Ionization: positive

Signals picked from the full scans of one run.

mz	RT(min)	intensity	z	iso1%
557.144	4.72	7.6e1	-	-
584.227	4.72	4.6e1	-	-
110.015	4.74	1.5e1	-	-
831.207	4.74	7.7e1	-	-
735.886	4.74	2.9e1	-	-
177.051	4.74	1.8e1	-	-
725.206	4.74	1.4e1	-	-
656.173	4.75	5.6e1	-	-
128.950	4.75	4.8e1	-	-
963.243	4.75	2.2e1	-	-
479.108	4.76	5.3e1	-	-
186.955	4.76	3.0e1	-	-
578.148	4.77	3.8e1	-	-
130.964	4.78	5.7e1	-	-
113.961	4.79	4.5e1	-	-
411.199	4.79	2.4e1	-	-
355.112	4.79	2.0e1	-	-
115.961	4.79	1.5e1	-	-
111.016	4.80	3.3e1	-	-
787.204	4.80	3.1e1	-	-
207.061	4.82	7.0e1	-	-
374.993	4.83	6.6e1	-	-
758.341	4.83	3.4e1	-	-
175.142	4.84	2.0e1	-	-
822.241	4.84	1.8e1	-	-
855.129	4.85	8.1e1	-	-
1601.408	4.85	5.9e1	-	-
624.261	4.85	4.3e1	-	-
839.146	4.85	2.5e1	-	-
815.175	4.85	3.4e1	-	-
371.123	4.85	1.5e1	-	-
1572.404	4.86	6.6e1	-	-
763.174	4.86	5.0e1	-	-
809.130	4.86	4.4e1	-	-
565.135	4.86	3.4e1	-	-
178.055	4.86	1.8e1	-	-
1263.315	4.87	7.6e1	-	-
797.644	4.87	3.9e1	2	74
1626.310	4.87	3.1e1	-	-
479.096	4.87	2.4e1	-	-
1595.311	4.88	6.7e1	1	39
827.124	4.88	3.1e1	-	-
1594.287	4.89	6.3e1	-	-
782.653	4.89	2.3e1	-	-
525.121	4.90	2.0e1	-	-
625.156	4.91	4.8e1	-	-
641.156	4.91	2.1e1	-	-
465.116	4.91	1.8e1	-	-
851.236	4.93	6.1e1	-	-
607.163	4.93	2.9e1	-	-
141.954	4.93	2.7e1	-	-
607.148	4.94	1.8e1	-	-
713.228	4.94	1.5e1	-	-
433.071	4.95	5.8e1	-	-
225.073	4.96	4.6e1	-	-
567.152	4.96	7.2e1	-	-
355.109	4.96	6.8e1	-	-
596.146	4.97	3.5e1	-	-
157.999	4.97	1.4e1	-	-
182.186	4.98	5.5e1	-	-
700.166	5.01	3.2e1	-	-
438.085	5.01	6.2e1	-	-
487.201	5.01	4.5e1	-	-
112.012	5.01	2.2e1	-	-
193.081	5.03	1.5e1	-	-
169.974	5.03	1.5e1	-	-
493.120	5.04	5.0e1	-	-
738.085	5.04	3.4e1	-	-
596.274	5.04	1.9e1	-	-
540.218	5.06	5.0e1	-	-
237.107	5.06	2.4e1	-	-
611.181	5.07	2.1e1	-	-
111.979	5.08	1.8e1	-	-
347.068	5.09	8.0e1	-	-
186.954	5.09	3.8e1	-	-
689.180	5.09	2.7e1	-	-
348.079	5.09	1.8e1	-	-
141.958	5.10	3.0e1	-	-
448.186	5.11	3.1e1	-	-
177.052	5.12	3.8e1	-	-
358.263	5.13	3.2e1	-	-
787.197	5.14	6.1e1	-	-
393.183	5.14	4.7e1	-	-
533.165	5.14	1.9e1	-	-
191.138	5.15	5.3e1	-	-
803.207	5.15	5.0e1	-	-
788.183	5.15	4.3e1	-	-
594.245	5.15	3.7e1	-	-
552.213	5.15	3.5e1	-	-
110.014	5.15	1.8e1	-	-
640.173	5.17	5.1e1	-	-
793.158	5.17	1.6e1	-	-
655.176	5.18	6.0e1	-	-
157.996	5.18	1.7e1	-	-
141.960	5.18	3.1e1	-	-
477.276	5.19	7.9e1	-	-
619.213	5.19	3.1e1	-	-
297.214	5.20	5.1e1	-	-
601.168	5.20	3.4e1	-	-
671.187	5.20	1.6e1	-	-
817.307	5.21	1.5e1	-	-
434.113	5.21	1.5e1	-	-
357.126	5.22	4.8e1	-	-
504.176	5.22	2.5e1	-	-
209.150	5.23	3.7e1	-	-
263.967	5.23	5.7e1	-	-
463.114	5.23	3.3e1	-	-
409.125	5.23	2.9e1	-	-
744.244	5.23	2.0e1	-	-
105.030	5.24	5.6e1	-	-
796.288	5.24	4.1e1	-	-
247.971	5.24	3.0e1	-	-
111.982	5.25	1.6e1	-	-
858.158	5.26	4.9e1	-	-
875.204	5.26	3.2e1	-	-
289.998	5.26	1.7e1	-	-
862.160	5.27	7.7e1	-	-
141.957	5.27	2.5e1	-	-
534.244	5.28	2.7e1	-	-
877.157	5.28	2.6e1	-	-
773.213	5.29	1.8e1	-	-
771.209	5.29	5.6e1	-	-
766.272	5.29	3.3e1	-	-
522.242	5.30	5.1e1	-	-
469.025	5.30	3.8e1	-	-
802.187	5.30	1.4e1	-	-
522.235	5.31	4.9e1	-	-
525.105	5.31	4.4e1	1	35
128.947	5.31	3.9e1	-	-
211.090	5.33	2.4e1	-	-
581.134	5.33	1.8e1	-	-
351.062	5.34	4.9e1	-	-
133.099	5.35	2.2e1	-	-
195.135	5.36	5.9e1	-	-
993.263	5.36	4.6e1	-	-
145.925	5.36	1.4e1	-	-
186.956	5.37	3.5e1	-	-
128.948	5.38	4.7e1	-	-
757.176	5.39	1.5e1	-	-
835.247	5.39	7.6e1	1	44
817.229	5.39	1.7e1	-	-
520.218	5.40	7.2e1	-	-
115.965	5.41	1.8e1	-	-
158.001	5.44	1.9e1	-	-
149.019	5.44	1.9e1	-	-
110.017	5.44	1.6e1	-	-
128.949	5.46	5.2e1	-	-
661.193	5.46	2.4e1	-	-
491.114	5.47	6.5e1	-	-
771.225	5.47	5.5e1	-	-
113.959	5.47	4.2e1	-	-
186.953	5.47	3.3e1	-	-
803.241	5.47	3.0e1	-	-
743.216	5.47	2.7e1	-	-
159.060	5.47	1.6e1	-	-
441.211	5.48	2.6e1	-	-
111.980	5.48	1.6e1	-	-
130.963	5.49	5.6e1	-	-
175.144	5.49	4.1e1	-	-
741.187	5.49	3.6e1	-	-
805.241	5.49	3.2e1	-	-
392.248	5.49	3.2e1	-	-
771.188	5.51	4.1e1	-	-
401.148	5.51	3.2e1	-	-
757.197	5.52	2.1e1	-	-
776.181	5.52	1.9e1	-	-
565.151	5.52	1.8e1	-	-
773.251	5.53	5.1e1	-	-
723.192	5.53	1.8e1	-	-
158.000	5.53	1.6e1	-	-
671.183	5.54	6.5e1	-	-
714.192	5.54	3.8e1	-	-
182.974	5.54	1.4e1	-	-
761.183	5.55	5.3e1	-	-
711.179	5.55	4.3e1	-	-
177.053	5.55	2.1e1	-	-
641.174	5.55	2.1e1	-	-
835.241	5.56	8.2e1	-	-
511.170	5.56	2.1e1	-	-
595.281	5.57	6.0e1	-	-
715.172	5.57	5.8e1	-	-
666.223	5.58	2.1e1	-	-
317.247	5.59	3.9e1	-	-
796.310	5.60	1.7e1	-	-
145.927	5.61	1.5e1	-	-
112.011	5.61	2.5e1	-	-
744.190	5.61	2.1e1	-	-
401.150	5.62	3.9e1	-	-
741.211	5.63	6.2e1	-	-
742.226	5.63	3.1e1	-	-
494.123	5.63	1.9e1	-	-
383.147	5.63	1.6e1	-	-
111.971	5.65	1.7e1	-	-
599.295	5.66	7.2e1	-	-
209.077	5.67	1.9e1	-	-
804.236	5.67	4.6e1	-	-
743.225	5.67	3.6e1	-	-
177.050	5.68	2.1e1	-	-
859.170	5.69	4.2e1	-	-
405.109	5.70	3.4e1	-	-
110.015	5.70	1.9e1	-	-
711.170	5.72	4.8e1	-	-
141.956	5.72	3.8e1	-	-
671.168	5.73	2.5e1	-	-
229.137	5.76	1.6e1	-	-
186.954	5.77	3.4e1	-	-
467.040	5.78	1.6e1	-	-
581.141	5.79	2.3e1	-	-
493.118	5.80	3.1e1	-	-
332.074	5.80	1.4e1	-	-
985.006	5.82	1.5e1	-	-
128.947	5.83	4.6e1	-	-
468.224	5.83	3.5e1	-	-
719.205	5.83	2.8e1	-	-
832.194	5.83	2.3e1	-	-
759.185	5.83	6.3e1	-	-
219.095	5.83	4.3e1	-	-
741.206	5.84	2.1e1	-	-
113.961	5.85	6.6e1	-	-
141.954	5.85	4.5e1	-	-
111.977	5.86	1.8e1	-	-
775.188	5.89	4.4e1	-	-
831.209	5.90	8.2e1	-	-
237.951	5.90	6.1e1	-	-
121.023	5.90	4.4e1	-	-
832.226	5.90	2.8e1	-	-
493.122	5.90	1.5e1	-	-
789.316	5.91	4.5e1	-	-
171.143	5.91	1.6e1	-	-
100.506	5.91	1.6e1	-	-
358.133	5.93	4.3e1	-	-
797.239	5.93	3.6e1	-	-
986.141	5.93	1.9e1	-	-
689.183	5.94	3.9e1	-	-
829.267	5.94	4.1e1	-	-
341.130	5.94	4.0e1	-	-
717.214	5.94	2.6e1	-	-
110.014	5.97	2.0e1	-	-
745.182	5.98	6.3e1	-	-
128.949	5.98	5.9e1	-	-
687.182	5.98	3.5e1	-	-
747.190	5.98	2.0e1	-	-
112.958	5.98	1.6e1	-	-
158.001	5.99	1.6e1	-	-
799.244	6.00	2.6e1	-	-
193.120	6.00	3.9e1	-	-
570.324	6.01	6.1e1	-	-
186.953	6.03	4.1e1	-	-
700.182	6.04	7.0e1	-	-
111.983	6.04	1.5e1	-	-
808.313	6.05	2.4e1	-	-
641.182	6.05	2.4e1	-	-
719.216	6.05	2.1e1	-	-
115.965	6.05	1.8e1	-	-
141.958	6.06	3.0e1	-	-
775.186	6.07	7.5e1	-	-
353.077	6.07	3.3e1	-	-
497.131	6.07	2.7e1	-	-
807.306	6.07	2.6e1	-	-
719.202	6.07	1.8e1	-	-
557.151	6.08	3.3e1	-	-
527.140	6.09	3.2e1	-	-
671.179	6.10	5.8e1	-	-
393.070	6.12	1.7e1	-	-
207.064	6.12	1.5e1	-	-
528.147	6.12	1.4e1	-	-
629.117	6.13	6.4e1	1	37
711.172	6.13	4.5e1	-	-
211.123	6.15	3.5e1	-	-
509.137	6.15	1.7e1	-	-
110.013	6.15	1.6e1	-	-
159.956	6.16	1.5e1	-	-
112.015	6.16	2.2e1	-	-
112.955	6.17	1.7e1	-	-
145.930	6.19	1.4e1	-	-
141.956	6.20	3.8e1	-	-
381.111	6.20	1.9e1	-	-
661.266	6.21	3.0e1	-	-
177.048	6.21	2.0e1	-	-
1209.598	6.22	1.5e1	-	-
801.205	6.23	3.6e1	1	36
141.954	6.23	3.3e1	-	-
447.200	6.23	2.0e1	-	-
342.301	6.24	6.0e1	-	-
115.072	6.25	2.1e1	-	-
331.072	6.28	3.3e1	-	-
691.197	6.28	1.6e1	-	-
209.148	6.30	3.4e1	-	-
111.981	6.30	2.1e1	-	-
110.017	6.30	1.5e1	-	-
161.129	6.31	4.2e1	-	-
197.149	6.31	3.6e1	-	-
179.138	6.32	6.4e1	-	-
301.246	6.32	5.9e1	-	-
481.303	6.33	8.0e1	1	35
128.949	6.33	5.5e1	-	-
257.216	6.33	2.8e1	-	-
612.156	6.33	2.5e1	-	-
115.962	6.33	1.5e1	-	-
128.947	6.33	5.1e1	-	-
112.011	6.33	2.2e1	-	-
457.103	6.34	5.9e1	-	-
130.961	6.34	5.2e1	-	-
613.148	6.34	3.5e1	-	-
475.123	6.34	3.1e1	-	-
283.234	6.34	1.8e1	-	-
100.504	6.35	1.5e1	-	-
442.260	6.37	5.3e1	-	-
456.260	6.37	1.6e1	-	-
295.088	6.38	1.7e1	-	-
799.241	6.38	2.6e1	-	-
479.142	6.38	2.4e1	-	-
1579.409	6.39	8.0e1	1	100
778.213	6.39	7.6e1	-	-
825.262	6.39	2.3e1	-	-
547.275	6.40	8.2e1	1	42
810.268	6.40	7.4e1	-	-
556.146	6.40	5.1e1	-	-
177.051	6.40	4.9e1	-	-
255.206	6.40	4.7e1	-	-
879.141	6.40	2.9e1	-	-
605.284	6.40	2.8e1	-	-
1575.457	6.40	2.5e1	-	-
817.168	6.41	6.7e1	-	-
832.141	6.41	4.3e1	-	-
417.067	6.41	2.5e1	-	-
760.207	6.41	2.3e1	-	-
807.176	6.42	3.1e1	-	-
811.273	6.43	3.8e1	-	-
195.132	6.44	2.2e1	-	-
143.958	6.47	1.7e1	-	-
110.013	6.48	1.9e1	-	-
128.951	6.49	6.2e1	-	-
186.951	6.49	4.5e1	-	-
115.961	6.50	2.1e1	-	-
111.979	6.54	1.8e1	-	-
169.973	6.55	2.2e1	-	-
806.299	6.55	1.5e1	-	-
128.948	6.55	5.5e1	-	-
112.013	6.58	3.2e1	-	-
800.276	6.60	3.5e1	-	-
549.291	6.61	7.0e1	-	-
315.225	6.61	6.6e1	-	-
769.346	6.61	2.6e1	-	-
535.273	6.61	2.0e1	-	-
145.925	6.61	1.7e1	-	-
729.349	6.62	1.8e1	-	-
114.970	6.63	1.4e1	-	-
111.981	6.66	2.4e1	-	-
169.973	6.66	2.3e1	-	-
186.952	6.71	4.3e1	-	-
557.152	6.73	3.0e1	-	-
186.955	6.74	4.5e1	-	-
159.109	6.74	1.6e1	-	-
130.964	6.77	6.0e1	-	-
113.961	6.80	6.8e1	-	-
100.506	6.81	1.8e1	-	-
130.962	6.82	5.8e1	-	-
145.929	6.83	2.0e1	-	-
186.952	6.85	6.1e1	-	-
285.167	6.85	2.2e1	-	-
139.984	6.89	1.4e1	-	-
110.015	6.90	2.5e1	-	-
599.164	6.90	2.1e1	-	-
157.999	6.90	1.6e1	-	-
141.954	6.91	3.7e1	-	-
100.505	6.92	2.0e1	-	-
114.966	6.93	1.7e1	-	-
130.964	6.94	6.9e1	-	-
557.148	6.98	3.6e1	-	-
616.280	6.98	1.7e1	-	-
141.958	7.01	4.1e1	-	-
599.294	7.03	5.9e1	-	-
111.979	7.03	2.6e1	-	-
557.154	7.03	2.4e1	-	-
139.980	7.05	1.5e1	-	-
330.070	7.07	2.0e1	-	-
141.953	7.09	4.1e1	-	-
111.976	7.09	2.4e1	-	-
112.957	7.09	1.7e1	-	-
681.397	7.14	5.6e1	-	-
708.359	7.14	5.2e1	-	-
257.185	7.14	4.8e1	-	-
307.084	7.14	4.5e1	-	-
235.164	7.14	4.4e1	-	-
603.412	7.14	3.7e1	-	-
1091.471	7.14	2.0e1	-	-
732.334	7.14	1.6e1	-	-
385.138	7.15	7.2e1	1	27
505.338	7.15	5.3e1	-	-
159.114	7.15	4.5e1	-	-
374.280	7.15	3.5e1	-	-
487.329	7.15	2.1e1	-	-
475.335	7.15	1.5e1	-	-
382.149	7.15	1.7e1	-	-
177.124	7.16	3.9e1	1	15
267.061	7.16	3.1e1	-	-
384.149	7.16	2.7e1	-	-
424.150	7.17	1.9e1	-	-
497.130	7.20	8.0e1	-	-
